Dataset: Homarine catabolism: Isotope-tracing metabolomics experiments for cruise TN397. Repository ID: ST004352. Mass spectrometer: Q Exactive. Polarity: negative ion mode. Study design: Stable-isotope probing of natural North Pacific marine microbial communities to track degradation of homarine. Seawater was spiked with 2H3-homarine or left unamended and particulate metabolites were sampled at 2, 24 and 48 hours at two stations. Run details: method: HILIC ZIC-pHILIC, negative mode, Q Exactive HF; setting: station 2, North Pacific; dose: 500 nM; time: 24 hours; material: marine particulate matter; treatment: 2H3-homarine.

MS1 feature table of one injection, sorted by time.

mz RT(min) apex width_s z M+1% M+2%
329.1394 1.42 6.0e4 7 - - -
313.1449 1.44 1.9e5 9 - - -
199.1335 1.44 1.1e5 8 - - -
199.0974 1.44 1.0e5 10 - - -
331.1917 1.44 9.8e4 14 - - -
155.1069 1.44 7.2e4 8 - - -
150.0299 1.44 6.0e4 28 - - -
177.0914 1.45 3.1e5 7 - - -
351.2179 1.45 2.1e5 9 - - -
325.2023 1.45 9.7e4 27 - - -
108.0444 1.45 4.6e4 9 - - -
319.1398 1.47 5.6e5 8 - - -
225.0072 1.47 3.1e5 7 - - -
159.1018 1.47 1.0e5 11 - - -
329.1758 1.47 8.4e4 13 - - -
105.9825 1.47 7.6e4 18 - - -
277.1558 1.48 1.6e5 8 - - -
212.2352 1.48 1.4e5 10 - - -
208.9896 1.48 1.3e5 4 - - -
173.0224 1.48 1.2e5 6 - - -
155.0354 1.48 9.9e4 16 - - -
193.0135 1.48 5.8e4 4 - - -
179.0343 1.50 1.9e5 6 - - -
141.0005 1.50 1.4e5 10 - - -
243.1714 1.52 4.1e5 8 - - -
311.1867 1.52 2.2e5 11 - - -
141.0911 1.52 1.5e5 7 - - -
163.0756 1.52 1.3e5 7 - - -
109.9409 1.52 7.3e4 42 - - -
227.1288 1.52 6.3e4 7 - - -
115.0057 1.52 4.9e4 7 - - -
91.0389 1.52 4.9e4 7 - - -
119.0604 1.53 2.6e5 9 - - -
160.0508 1.53 2.3e5 9 - - -
142.0400 1.53 1.9e5 6 - - -
147.0303 1.53 1.5e5 12 - - -
375.1664 1.53 1.1e5 8 - - -
185.1177 1.53 1.1e5 15 - - -
139.0504 1.53 1.1e5 25 - - -
149.0824 1.53 1.1e5 12 - - -
196.0624 1.53 8.3e4 53 - - -
143.0352 1.53 8.0e4 8 - - -
211.0734 1.53 7.5e4 40 - - -
187.0731 1.53 7.4e4 6 - - -
125.0711 1.53 6.7e4 7 - - -
179.0569 1.53 6.5e4 9 - - -
99.0076 1.53 6.0e4 11 - - -
124.0763 1.53 5.8e4 6 - - -
61.1154 1.55 3.0e5 23 - - -
214.9685 1.55 2.2e5 7 - - -
61.0059 1.55 9.4e4 12 - - -
323.1864 1.55 7.9e4 20 - - -
211.2774 1.55 5.6e4 6 - - -
124.0310 1.55 4.8e4 6 - - -
283.6298 1.55 4.4e4 9 - - -
242.1761 1.56 2.7e5 7 - - -
159.0067 1.56 2.2e5 7 - - -
201.1491 1.56 2.1e5 7 - - -
165.0186 1.56 1.8e5 6 - - -
61.0359 1.56 1.2e5 19 - - -
158.0715 1.56 1.0e5 20 - - -
198.0849 1.56 7.0e4 5 - - -
291.1603 1.56 6.9e4 6 - - -
119.0433 1.56 6.0e4 20 - - -
114.0549 1.56 5.1e4 9 - - -
151.0392 1.58 1.5e5 6 - - -
61.0368 1.58 1.2e5 6 - - -
283.6373 1.58 5.4e4 12 - - -
201.1128 1.58 4.7e4 13 - - -
200.0937 1.59 1.6e5 30 - - -
263.1402 1.59 1.4e5 6 - - -
156.0559 1.59 1.1e5 33 - - -
183.0669 1.59 1.1e5 23 - - -
61.0043 1.59 9.8e4 42 - - -
171.1019 1.61 5.0e5 11 - - -
197.0814 1.61 3.6e5 8 - - -
190.0728 1.61 1.7e5 20 - - -
173.1175 1.61 9.2e4 5 - - -
78.9177 1.61 8.9e4 51 - - -
229.1556 1.62 4.4e5 8 - - -
145.0861 1.62 2.2e5 5 - - -
261.1279 1.62 1.7e5 8 - - -
165.0405 1.62 7.2e4 18 - - -
228.0697 1.62 5.5e4 19 - - -
300.1818 1.64 2.4e5 7 - - -
214.0802 1.64 2.1e5 17 - - -
227.0923 1.64 1.8e5 8 - - -
129.0547 1.65 4.3e5 10 - - -
112.9845 1.65 1.8e5 5 - - -
124.0768 1.65 4.3e4 5 - - -
61.0011 1.67 5.3e5 5 - - -
300.1929 1.67 1.2e5 17 - - -
125.0598 1.67 7.6e4 5 - - -
96.0556 1.68 5.7e5 10 - - -
138.0663 1.68 5.5e5 5 - - -
108.0192 1.68 4.5e5 5 - - -
84.0192 1.68 4.2e5 4 - - -
69.0082 1.68 4.1e5 18 - - -
135.0666 1.68 4.0e5 5 - - -
134.0714 1.68 4.0e5 5 - - -
175.0618 1.68 3.9e5 19 - - -
111.0189 1.68 3.6e5 10 - - -
162.0665 1.68 3.5e5 14 - - -
177.0775 1.68 3.5e5 13 - - -
149.0460 1.68 3.4e5 5 - - -
98.0348 1.68 3.2e5 4 - - -
113.0345 1.68 3.0e5 10 - - -
94.0035 1.68 2.9e5 6 - - -
125.0346 1.68 2.9e5 4 - - -
94.0286 1.68 2.7e5 5 - - -
94.0399 1.68 2.7e5 5 - - -
161.0825 1.68 2.7e5 10 - - -
123.0666 1.68 2.6e5 14 - - -
104.0243 1.68 2.5e5 5 - - -
162.0777 1.68 2.4e5 15 - - -
112.0505 1.68 2.3e5 5 - - -
160.0621 1.68 2.3e5 5 - - -
137.0459 1.68 2.2e5 5 - - -
140.0455 1.68 2.2e5 5 - - -
165.0773 1.68 2.1e5 4 - - -
161.0460 1.68 2.1e5 5 - - -
152.0457 1.68 2.0e5 5 - - -
148.0620 1.68 2.0e5 5 - - -
138.0300 1.68 1.9e5 5 - - -
127.0502 1.68 1.9e5 6 - - -
80.0242 1.68 1.8e5 9 - - -
202.0731 1.68 1.8e5 9 - - -
117.0197 1.68 1.7e5 5 - - -
85.0395 1.68 1.7e5 10 - - -
122.0713 1.68 1.6e5 4 - - -
216.0887 1.68 1.5e5 5 - - -
188.0572 1.68 1.5e5 12 - - -
146.0462 1.68 1.5e5 6 - - -
115.0502 1.68 1.4e5 20 - - -
151.0616 1.68 1.4e5 26 - - -
164.0457 1.68 1.4e5 26 - - -
173.0461 1.68 1.4e5 10 - - -
164.0822 1.68 1.3e5 37 - - -
150.0299 1.68 1.3e5 7 - - -
84.0443 1.68 1.2e5 69 - - -
119.0352 1.68 1.2e5 21 - - -
112.0393 1.68 1.0e5 22 - - -
125.0710 1.68 9.2e4 6 - - -
139.0616 1.68 9.1e4 5 - - -
203.0932 1.68 8.9e4 16 - - -
215.1045 1.68 8.5e4 10 - - -
187.0732 1.68 8.5e4 13 - - -
112.0141 1.68 8.4e4 25 - - -
126.0663 1.68 8.2e4 10 - - -
176.0572 1.68 7.3e4 12 - - -
176.0823 1.68 7.2e4 18 - - -
85.0031 1.68 7.0e4 5 - - -
116.0342 1.68 6.6e4 8 - - -
159.0305 1.68 6.6e4 13 - - -
212.2351 1.68 4.3e4 7 - - -
191.0932 1.70 1.1e5 16 - - -
89.0416 1.70 7.6e4 8 - - -
255.0874 1.71 4.4e5 7 - - -
157.0113 1.71 5.9e4 9 - - -
196.0102 1.71 5.1e4 4 - - -
199.0975 1.73 6.5e4 18 - - -
61.0431 1.73 6.4e4 16 - - -
187.1334 1.73 6.3e4 10 - - -
153.0912 1.73 6.3e4 16 - - -
119.0489 1.73 5.7e4 7 - - -
111.0077 1.73 4.3e4 7 - - -
137.0235 1.74 3.7e5 6 - - -
224.9847 1.74 2.0e5 7 - - -
183.1021 1.74 1.7e5 8 - - -
179.0378 1.74 1.6e5 5 - - -
61.0270 1.74 1.2e5 39 - - -
199.0067 1.74 1.1e5 7 - - -
235.1212 1.74 1.0e5 29 - - -
330.2037 1.74 8.1e4 10 - - -
141.0912 1.74 6.9e4 6 - - -
180.0329 1.76 1.3e5 6 - - -
107.0489 1.76 1.0e5 7 - - -
247.1119 1.76 9.2e4 6 - - -
211.0972 1.76 7.0e4 8 - - -
243.0998 1.76 6.2e4 25 - - -
163.0393 1.78 1.9e5 9 - - -
199.0734 1.78 9.9e4 15 - - -
143.0353 1.78 7.7e4 13 - - -
187.0977 1.78 7.2e4 12 - - -
223.0972 1.78 7.2e4 7 - - -
239.1399 1.78 6.9e4 60 - - -
473.2825 1.78 6.5e4 11 - - -
189.0888 1.78 5.4e4 16 - - -
119.0240 1.79 1.5e5 9 - - -
179.0569 1.79 9.5e4 9 - - -
199.0616 1.79 8.4e4 7 - - -
228.0887 1.79 8.2e4 17 - - -
147.0837 1.79 8.0e4 7 - - -
95.9749 1.79 7.5e4 37 - - -
147.0555 1.79 5.5e4 13 - - -
305.1246 1.81 1.7e5 7 - - -
215.1399 1.81 1.1e5 7 - - -
287.1291 1.81 9.2e4 8 - - -
223.0610 1.81 8.0e4 7 - - -
164.0345 1.81 7.8e4 10 - - -
165.0186 1.81 6.5e4 9 - - -
119.0492 1.82 7.5e4 5 - - -
138.0187 1.84 1.7e5 10 - - -
160.0836 1.84 9.6e4 13 - - -
170.9961 1.84 8.5e4 9 - - -
111.0441 1.84 6.5e4 19 - - -
215.0927 1.84 5.7e4 15 - - -
135.0912 1.84 5.5e4 10 - - -
98.9546 1.85 2.4e5 8 - - -
219.0522 1.85 6.8e4 5 - - -
139.0755 1.85 6.7e4 8 - - -
165.0915 1.85 6.0e4 6 - - -
131.0704 1.87 3.9e5 6 - - -
241.0719 1.87 6.7e4 15 - - -
327.1354 1.87 6.5e4 5 - - -
99.0552 1.88 6.5e4 34 - - -
139.0028 1.88 5.0e4 5 - - -
387.2261 1.88 4.3e4 5 - - -
173.1176 1.90 2.1e5 7 - - -
155.0704 1.90 7.4e4 6 - - -
157.0862 1.91 1.8e5 19 - - -
143.0704 1.91 1.4e5 7 - - -
141.0184 1.91 5.9e4 7 - - -
245.1032 1.93 1.7e5 11 - - -
196.0280 1.93 6.6e4 5 - - -
99.0076 1.93 4.4e4 13 - - -
293.1509 1.94 1.1e5 12 - - -
227.1399 1.94 1.1e5 11 - - -
109.0648 1.94 7.9e4 5 - - -
167.0343 1.96 4.7e4 5 - - -
176.0935 1.96 4.5e4 4 - - -
336.3276 1.98 6.8e4 24 - - -
248.7667 1.98 6.6e4 29 - - -
211.9124 1.98 5.6e4 14 - - -
239.1128 1.99 4.9e4 19 - - -
90.0086 2.01 5.6e5 24 - - -
115.0390 2.01 2.9e5 5 - - -
198.0781 2.01 2.2e5 45 - - -
165.0774 2.01 1.5e5 12 - - -
133.0590 2.01 1.5e5 23 - - -
117.0196 2.01 1.3e5 8 - - -
134.0588 2.01 1.3e5 8 - - -
210.0782 2.01 1.1e5 14 - - -
132.0194 2.01 7.8e4 13 - - -
169.0863 2.01 7.6e4 34 - - -
170.0465 2.01 7.3e4 7 - - -
173.0575 2.01 6.9e4 11 - - -
218.1045 2.01 6.7e4 12 - - -
181.0508 2.01 6.0e4 14 - - -
178.0615 2.01 5.7e4 15 - - -
215.0094 2.01 5.3e4 4 - - -
131.0434 2.01 5.0e4 35 - - -
162.9021 2.02 1.4e5 7 - - -
157.0114 2.02 5.8e4 9 - - -
93.0193 2.02 4.8e4 12 - - -
235.1088 2.04 1.4e5 12 - - -
126.0299 2.04 5.9e4 12 - - -
179.0342 2.04 5.7e4 6 - - -
137.0540 2.04 4.6e4 16 - - -
164.8992 2.05 1.0e5 8 - - -
68.0242 2.05 7.9e4 23 - - -
230.1046 2.05 6.5e4 25 - - -
103.0290 2.05 6.1e4 9 - - -
193.0727 2.05 5.3e4 15 - - -
116.0243 2.07 2.8e5 24 - - -
108.0386 2.07 1.4e5 20 - - -
132.0479 2.07 1.0e5 5 - - -
119.0352 2.07 9.6e4 22 - - -
61.0269 2.07 9.0e4 13 - - -
128.0833 2.07 7.9e4 6 - - -
149.0541 2.07 4.8e4 15 - - -
185.0458 2.07 4.7e4 11 - - -
149.0460 2.08 2.3e5 23 - - -
201.0772 2.08 1.2e5 17 - - -
150.0300 2.08 6.0e4 35 - - -
152.0821 2.08 5.1e4 6 - - -
139.9372 2.10 7.7e4 61 - - -
96.0444 2.10 6.5e4 31 - - -
91.0387 2.11 7.2e4 36 - - -
125.0597 2.11 5.0e4 5 - - -
193.1077 2.13 2.3e5 5 - - -
105.0546 2.13 1.3e5 6 - - -
302.1722 2.13 7.7e4 12 - - -
134.0544 2.13 7.7e4 14 - - -
187.0732 2.13 7.5e4 25 - - -
141.0547 2.13 6.8e4 15 - - -
200.0572 2.13 6.7e4 10 - - -
243.0998 2.13 6.5e4 6 - - -
172.0701 2.13 6.1e4 28 - - -
110.0713 2.13 6.0e4 11 - - -
178.0728 2.13 5.0e4 7 - - -
249.1777 2.13 5.0e4 10 - - -
201.1240 2.14 5.1e5 10 1 13 -
199.0610 2.14 1.5e5 17 - - -
114.9352 2.14 1.0e5 53 - - -
241.0727 2.14 6.5e4 12 - - -
139.0390 2.14 4.3e4 5 - - -
158.0464 2.16 1.7e5 10 - - -
119.0240 2.16 1.6e5 10 - - -
156.9956 2.16 1.1e5 5 - - -
155.0353 2.16 1.1e5 7 - - -
158.0815 2.16 1.0e5 7 - - -
227.1048 2.16 9.5e4 15 - - -
201.0888 2.16 7.7e4 8 - - -
159.0303 2.16 7.3e4 18 - - -
187.0978 2.16 6.2e4 15 - - -
192.0887 2.16 5.9e4 6 - - -
139.0616 2.16 5.8e4 14 - - -
131.0605 2.16 5.2e4 6 - - -
124.0587 2.16 5.1e4 13 - - -
197.0823 2.16 4.7e4 5 - - -
173.0454 2.17 1.9e5 15 - - -
184.0621 2.17 1.7e5 20 - - -
213.0891 2.17 1.4e5 19 - - -
185.0825 2.17 1.2e5 6 - - -
117.0195 2.17 1.1e5 10 - - -
176.0823 2.17 7.6e4 14 - - -
213.1242 2.17 5.3e4 5 - - -
164.0570 2.17 4.9e4 13 - - -
166.0615 2.19 1.0e5 14 - - -
152.9855 2.19 9.0e4 8 - - -
96.0192 2.19 6.0e4 20 - - -
238.1276 2.19 6.0e4 43 - - -
122.0543 2.19 5.4e4 15 - - -
191.0567 2.19 5.3e4 35 - - -
123.0302 2.19 4.5e4 8 - - -
208.1100 2.20 2.5e5 10 - - -
283.1189 2.20 1.2e5 11 - - -
190.0537 2.20 8.8e4 4 - - -
121.0590 2.20 8.6e4 22 - - -
116.9334 2.20 5.0e4 23 - - -
117.0546 2.22 2.9e5 7 - - -
159.1018 2.22 1.7e5 5 - - -
314.0844 2.22 5.8e4 9 - - -
189.0175 2.22 5.2e4 4 - - -
61.0174 2.23 5.7e5 8 - - -
93.0178 2.23 5.4e5 5 - - -
225.1607 2.23 4.1e5 8 1 12 -
111.0077 2.23 1.7e5 6 - - -
91.9560 2.23 1.6e5 5 - - -
61.0271 2.23 1.0e5 25 - - -
97.0283 2.23 5.2e4 8 - - -
187.0611 2.25 2.2e5 15 - - -
165.9960 2.25 1.0e5 4 - - -
279.1353 2.25 9.5e4 8 - - -
218.0679 2.25 7.5e4 4 - - -
231.1349 2.26 2.9e5 5 - - -
127.0026 2.26 2.7e5 5 - - -
101.0232 2.26 8.7e4 15 - - -
61.0366 2.26 8.3e4 16 - - -
108.0444 2.26 7.9e4 15 - - -
245.0668 2.26 5.5e4 5 - - -
187.1082 2.28 5.8e5 5 - - -
99.0076 2.28 4.5e5 4 - - -
288.1566 2.28 2.1e5 5 - - -
99.0440 2.28 1.9e5 5 - - -
146.0452 2.28 1.8e5 5 - - -
143.0340 2.28 1.8e5 4 - - -
219.0805 2.28 1.8e5 4 - - -
221.0678 2.28 1.5e5 5 - - -
329.1832 2.28 1.4e5 4 - - -
113.0233 2.28 1.1e5 7 - - -
221.0928 2.28 1.1e5 5 - - -
214.0803 2.28 8.9e4 65 - - -
111.0440 2.28 8.2e4 5 - - -
61.0430 2.28 5.3e4 11 - - -
127.0390 2.28 4.9e4 16 - - -
79.9562 2.28 4.7e4 14 - - -
217.1191 2.29 5.9e5 4 - - -
289.0931 2.29 5.1e5 4 - - -
258.1460 2.29 3.7e5 4 - - -
119.0161 2.29 2.6e5 4 - - -
213.0118 2.29 2.2e5 5 - - -
251.1039 2.29 1.9e5 4 - - -
93.0447 2.29 1.6e5 5 - - -
292.1305 2.29 1.1e5 6 - - -
145.0860 2.29 1.1e5 4 - - -
179.0568 2.29 1.0e5 25 - - -
227.1038 2.29 9.7e4 4 - - -
359.1935 2.29 7.7e4 5 - - -
261.0983 2.29 6.5e4 8 - - -
315.1675 2.29 6.2e4 4 - - -
137.0346 2.31 3.5e5 5 - - -
244.1303 2.31 8.8e4 7 - - -
156.0657 2.31 5.6e4 7 - - -
168.0593 2.32 1.2e5 5 - - -
169.0975 2.34 2.5e5 27 - - -
207.0875 2.34 5.3e4 8 - - -
154.0614 2.35 6.7e4 39 - - -
126.0299 2.35 6.6e4 6 - - -
85.0031 2.35 4.5e4 7 - - -
124.0587 2.35 4.4e4 5 - - -
91.0389 2.37 5.3e4 5 - - -
274.0936 2.37 5.2e4 5 - - -
74.9926 2.37 4.8e4 13 - - -
134.0462 2.38 1.3e5 13 - - -
95.0004 2.38 5.2e4 7 - - -
170.0464 2.38 5.2e4 7 - - -
90.9701 2.38 4.3e4 12 - - -
83.0432 2.40 5.3e4 9 - - -
